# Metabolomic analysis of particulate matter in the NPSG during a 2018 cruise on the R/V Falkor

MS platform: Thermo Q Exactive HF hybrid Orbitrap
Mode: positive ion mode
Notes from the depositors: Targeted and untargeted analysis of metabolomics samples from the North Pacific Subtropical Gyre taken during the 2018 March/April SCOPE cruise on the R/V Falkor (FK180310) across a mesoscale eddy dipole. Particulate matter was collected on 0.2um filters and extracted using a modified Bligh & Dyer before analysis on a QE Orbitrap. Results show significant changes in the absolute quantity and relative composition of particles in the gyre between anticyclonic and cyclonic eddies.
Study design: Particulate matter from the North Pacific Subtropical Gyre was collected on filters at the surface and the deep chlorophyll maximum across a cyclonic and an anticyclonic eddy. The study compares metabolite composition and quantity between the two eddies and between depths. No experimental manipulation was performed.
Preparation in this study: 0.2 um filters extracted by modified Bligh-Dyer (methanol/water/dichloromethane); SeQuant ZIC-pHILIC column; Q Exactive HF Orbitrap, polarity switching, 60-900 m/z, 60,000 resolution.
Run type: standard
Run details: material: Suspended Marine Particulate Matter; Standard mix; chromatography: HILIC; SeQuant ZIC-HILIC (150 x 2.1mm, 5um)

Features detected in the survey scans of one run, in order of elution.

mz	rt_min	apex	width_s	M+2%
286.165	5.56	4.2e4	9	-
198.099	5.57	6.2e4	20	-
450.140	5.57	4.9e4	18	-
168.150	5.59	7.2e4	27	-
112.084	5.59	4.7e4	12	-
415.140	5.60	5.0e4	15	-
316.212	5.60	4.5e4	31	-
226.144	5.60	4.5e4	5	-
204.079	5.60	4.3e4	13	-
105.074	5.60	4.0e4	8	-
118.123	5.62	1.2e5	26	-
253.180	5.62	5.9e4	44	-
312.910	5.62	4.4e4	18	-
150.078	5.63	1.9e5	21	-
224.128	5.63	5.5e4	74	-
84.045	5.63	4.8e4	20	-
108.081	5.63	4.8e4	29	-
134.071	5.63	3.9e4	7	-
106.066	5.65	4.2e4	8	-
95.050	5.67	7.6e4	11	-
228.159	5.67	5.9e4	22	-
214.144	5.67	5.2e4	31	-
165.008	5.67	4.4e4	6	-
137.060	5.67	4.2e4	6	-
94.546	5.68	2.6e5	14	-
212.140	5.68	1.7e5	26	-
253.143	5.68	1.1e5	382	-
88.040	5.68	5.1e4	22	-
216.124	5.68	4.9e4	55	-
155.982	5.68	4.8e4	31	-
179.143	5.68	4.7e4	62	-
189.113	5.68	4.1e4	17	-
228.131	5.68	4.0e4	5	-
196.133	5.70	6.5e4	135	-
413.010	5.71	6.3e4	12	-
207.138	5.71	4.8e4	5	-
137.107	5.71	4.2e4	11	-
244.118	5.71	4.0e4	7	-
116.119	5.73	4.7e4	25	-
199.133	5.74	6.1e4	140	-
